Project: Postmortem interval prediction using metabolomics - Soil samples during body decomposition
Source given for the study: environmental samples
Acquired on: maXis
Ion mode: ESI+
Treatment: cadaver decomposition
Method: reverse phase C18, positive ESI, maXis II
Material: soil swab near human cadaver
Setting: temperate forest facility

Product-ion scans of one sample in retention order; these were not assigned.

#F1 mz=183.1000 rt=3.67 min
# Mass	intensity
81.0659	38
83.0498	57
106.0349	78
108.0923	57
112.0489	44
117.9614	67
119.0735	39
123.0822	54
131.9749	35
155.1108	62
159.9645	100
164.1210	36
177.9776	70

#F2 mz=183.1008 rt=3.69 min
# Mass	intensity
119.0833	13
131.9706	16
136.9468	11
137.0978	19
139.1153	11
140.9543	12
141.9595	14
159.9671	14
160.9688	15
183.0969	100

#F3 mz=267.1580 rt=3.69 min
# Mass	intensity
93.0696	65
105.0343	54
139.0948	32
145.1018	66
157.0737	73
158.0927	39
163.1083	47
164.1098	50
181.1296	47
185.1273	12
193.1243	16
208.0922	100
209.0884	25
209.1177	43
213.0968	49
215.0238	83
215.0504	75
215.1132	40
216.9949	48
221.1911	55
249.1193	33
249.1495	45
249.1907	38
251.1928	53
256.0410	34
256.0669	55
265.1022	26
265.1251	73

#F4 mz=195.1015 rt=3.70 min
# Mass	intensity
125.1010	7
168.1392	3
191.9799	4
195.0989	100

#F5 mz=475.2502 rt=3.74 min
# Mass	intensity
89.0298	6
89.0620	4
99.0429	4
127.0756	4
155.0975	4
176.0837	4
177.0880	4
181.1211	5
193.0866	5
221.1298	7
223.1477	5
224.1201	5
227.1251	5
233.0766	11
263.1262	7
265.0999	5
265.1386	4
267.1605	5
289.1261	4
309.1255	5
321.0371	6
333.2663	5
340.1319	5
413.1187	7
440.1705	5
459.2200	6
473.1890	4
475.2466	100

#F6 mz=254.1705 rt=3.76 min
# Mass	intensity
98.9841	10
99.0445	11
109.0622	17
137.0860	15
147.1137	16
149.0637	13
149.1366	21
155.1616	6
163.0752	33
169.0869	14
180.1044	18
193.1159	17
193.1476	11
197.1693	15
215.1097	14
217.0558	14
219.1694	9
220.1913	10
231.0276	11
237.0809	16
237.1552	10
239.1464	13
254.1724	100

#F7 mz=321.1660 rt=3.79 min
# Mass	intensity
107.0886	6
125.0620	9
135.0453	7
143.0743	9
147.1256	8
149.8813	2
159.1194	4
203.0293	6
204.0692	6
214.0673	4
217.0849	6
219.1212	8
235.0638	6
236.1304	6
261.1078	21
263.0823	5
263.1552	5
275.0799	4
275.1387	5
277.1253	6
293.1659	3
305.1431	5
310.1107	3
313.0827	4
319.1164	11
319.1511	9
319.1970	6
321.1683	100

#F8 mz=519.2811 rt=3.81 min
# Mass	intensity
89.0571	10
133.0820	30
141.0449	9
153.0943	8
173.1028	9
177.1201	9
203.0785	12
207.0520	8
209.0753	8
215.0145	11
223.1210	9
233.0853	12
274.1241	8
275.1354	9
275.1994	11
277.1871	8
307.1193	9
319.1458	9
337.1082	36
339.1157	9
370.9770	8
408.2261	9
474.9467	10
481.2494	10
485.1412	9
516.1658	9
517.2882	13
519.2840	100

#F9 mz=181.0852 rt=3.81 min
# Mass	intensity
97.0658	27
105.0001	30
106.0404	26
135.0835	59
159.9779	31
163.0718	32
165.1156	7
181.0882	100

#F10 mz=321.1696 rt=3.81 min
# Mass	intensity
87.9392	7
111.0500	10
127.1490	9
129.0311	7
193.0823	9
203.0583	13
203.0701	15
207.0850	7
221.0785	13
222.0856	7
259.0566	11
259.0897	10
263.1274	6
264.1142	7
267.1986	13
273.1871	12
285.1598	18
293.1639	7
302.1777	12
303.1183	10
303.2122	10
305.1737	10
319.1200	13
319.1537	38
319.1825	26
319.2254	22
321.1700	100

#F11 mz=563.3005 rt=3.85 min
# Mass	intensity
118.0872	5
143.0620	4
151.0776	4
215.0293	4
225.1166	4
247.0598	4
248.0576	4
251.0956	4
251.1180	4
261.1359	4
265.0093	4
272.1895	5
280.1740	4
281.0463	4
298.1922	6
323.1351	4
324.2087	4
337.0132	4
337.1078	22
339.1116	4
350.1535	4
351.1038	6
351.1544	7
355.1226	5
503.2588	7
504.1166	5
561.2632	10
563.3041	100

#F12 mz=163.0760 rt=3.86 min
# Mass	intensity
105.0275	23
105.0674	15
163.0777	100

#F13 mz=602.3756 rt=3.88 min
# Mass	intensity
105.0633	8
121.0988	9
133.0781	27
134.0812	8
161.0041	8
163.0532	12
201.1217	8
215.1302	100
216.1308	10
230.1290	9
242.0617	8
259.1510	24
262.1543	9
266.0751	8
303.1815	18
335.1755	12
337.0865	8
337.1065	12
347.2078	21
349.1776	8
365.1327	30
366.1291	9
377.1163	9
390.2198	8
429.1532	9
567.3231	11
585.3639	19
602.3744	50

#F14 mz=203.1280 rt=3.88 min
# Mass	intensity
97.1021	9
112.0903	9
125.0948	8
134.9917	11
138.1002	8
153.0886	7
157.1272	12
172.1049	6
189.1068	8
203.1309	100

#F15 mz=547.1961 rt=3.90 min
# Mass	intensity
233.0774	20
335.1855	5
337.1031	100
338.1063	16

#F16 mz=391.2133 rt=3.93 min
# Mass	intensity
96.0594	9
125.1013	7
149.0177	8
157.0812	10
175.0939	8
183.0942	6
213.1075	10
216.9533	8
223.1331	9
227.1248	18
228.1251	7
231.1080	19
232.1057	10
241.1918	8
245.1130	12
245.1417	16
261.1133	8
262.0951	9
270.1295	7
299.1825	7
336.2264	8
355.2004	19
357.2036	8
373.2180	90
374.2210	14
375.2691	7
389.1960	16
391.2130	100

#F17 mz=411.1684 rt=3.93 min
# Mass	intensity
111.0867	47
121.0664	33
133.1044	30
163.0721	40
169.1184	39
173.0557	43
183.1055	46
193.1704	38
199.1264	56
245.1339	30
251.0153	34
269.1084	32
269.1968	33
275.1527	36
291.1195	56
315.2426	39
335.0950	47
342.0603	35
345.1923	32
351.1321	34
355.2067	36
371.1759	33
391.2002	54
393.1900	39
393.2406	41
409.1580	32
409.2087	73
409.2438	100

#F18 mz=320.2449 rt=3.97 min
# Mass	intensity
170.1533	100
171.1534	13
320.2406	43

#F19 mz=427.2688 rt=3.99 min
# Mass	intensity
95.0521	11
99.0438	13
107.0849	13
110.0620	12
125.0658	10
134.0333	11
143.1099	13
153.0611	13
164.1162	10
165.1601	14
183.1047	19
229.1563	15
236.1352	13
253.0173	13
259.0478	10
282.1859	14
285.1506	10
295.0825	12
325.1482	14
351.2024	11
353.2460	13
392.2190	10
409.1466	10
409.2697	19
411.1774	18
425.2112	18
425.2672	11
427.2670	100

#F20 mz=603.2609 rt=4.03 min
# Mass	intensity
261.1118	23
365.1360	100
366.1380	17

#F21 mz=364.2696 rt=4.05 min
# Mass	intensity
85.0676	5
110.0671	4
123.0859	5
164.0779	5
170.1535	100
171.1219	9
171.1574	31
173.1373	5
197.0084	6
208.1545	4
215.1309	4
235.0004	5
238.1709	6
249.1408	4
279.1324	4
295.0778	6
323.0775	7
333.1357	5
345.2235	4
364.2704	49

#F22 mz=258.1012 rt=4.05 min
# Mass	intensity
105.0333	79
106.0343	16
124.0891	19
129.0904	29
163.0826	38
164.0826	44
173.0494	15
174.0526	14
177.1210	13
179.0001	15
182.1274	13
186.1499	18
191.0457	19
191.1158	18
196.9724	14
197.0155	45
209.0762	17
215.0208	100
215.0619	14
216.0237	29
227.1337	13
234.0955	12
236.7766	15
238.0118	18
238.1915	17
238.2257	11
240.1254	29
241.1428	12

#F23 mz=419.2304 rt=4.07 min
# Mass	intensity
139.0783	17
160.9867	20
163.0785	16
171.1017	26
175.0726	16
175.0982	16
179.0758	21
189.1084	24
227.1261	54
229.1370	18
231.1246	63
232.1339	17
239.1275	18
243.1168	16
245.1357	75
246.1373	18
249.1024	16
249.1251	16
261.1152	68
301.2204	19
308.1677	18
383.2053	38
401.1536	18
401.2201	100
402.2234	30
417.1240	19
417.2130	18
417.2369	27

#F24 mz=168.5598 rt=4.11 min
# Mass	intensity
105.0346	100
106.0290	39
123.1197	18
147.0014	8
164.9617	13
166.1259	25

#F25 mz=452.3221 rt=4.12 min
# Mass	intensity
170.1535	100
171.1567	9
452.3195	58

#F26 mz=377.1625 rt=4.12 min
# Mass	intensity
127.0544	27
132.1042	39
139.0822	27
149.0556	31
160.9832	65
167.0806	29
175.1146	43
197.0250	34
200.0839	29
204.0455	43
205.9818	29
215.0235	27
255.0994	28
258.0454	37
258.1060	100
261.1109	28
263.0532	28
275.0960	38
287.0794	68
293.0383	27
295.0839	29
296.0917	27
313.1006	38
314.1011	28
319.0828	29
322.0695	33
361.2328	40
375.1866	78

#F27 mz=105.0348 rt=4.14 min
# Mass	intensity
104.9959	41
105.0185	28
105.0343	100
105.0716	74

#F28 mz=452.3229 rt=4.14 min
# Mass	intensity
165.1002	4
169.0565	4
170.1085	8
170.1539	100
171.1477	8
261.1079	5
293.1271	4
293.1628	5
326.2219	5
388.2185	5
433.1925	4
450.1719	6
450.2665	6

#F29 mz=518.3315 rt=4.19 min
# Mass	intensity
116.0753	5
123.0745	6
125.0933	8
137.0808	6
173.0785	5
189.1359	7
198.0862	7
233.0648	8
261.1110	6
262.1171	5
265.1184	6
267.1537	5
269.1130	6
269.1530	9
279.1526	5
291.1572	7
293.1325	5
295.1972	5
297.1867	6
307.1385	6
327.2221	8
383.2208	6
387.1506	6
395.1496	6
424.4758	7
472.2618	7
499.2439	7
518.3309	100

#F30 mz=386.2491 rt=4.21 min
# Mass	intensity
95.0856	24
99.0168	32
99.0468	18
107.0878	18
109.0982	38
137.1021	30
153.0471	21
163.1142	32
173.1392	19
177.1299	18
183.0966	18
205.1021	24
211.1716	20
235.2111	22
249.1425	48
268.1041	25
283.2262	22
285.1668	23
287.0063	25
287.0880	22
309.1884	18
315.2438	21
320.1068	20
349.1754	25
365.1342	19
368.2442	26
384.1826	22
386.2521	100
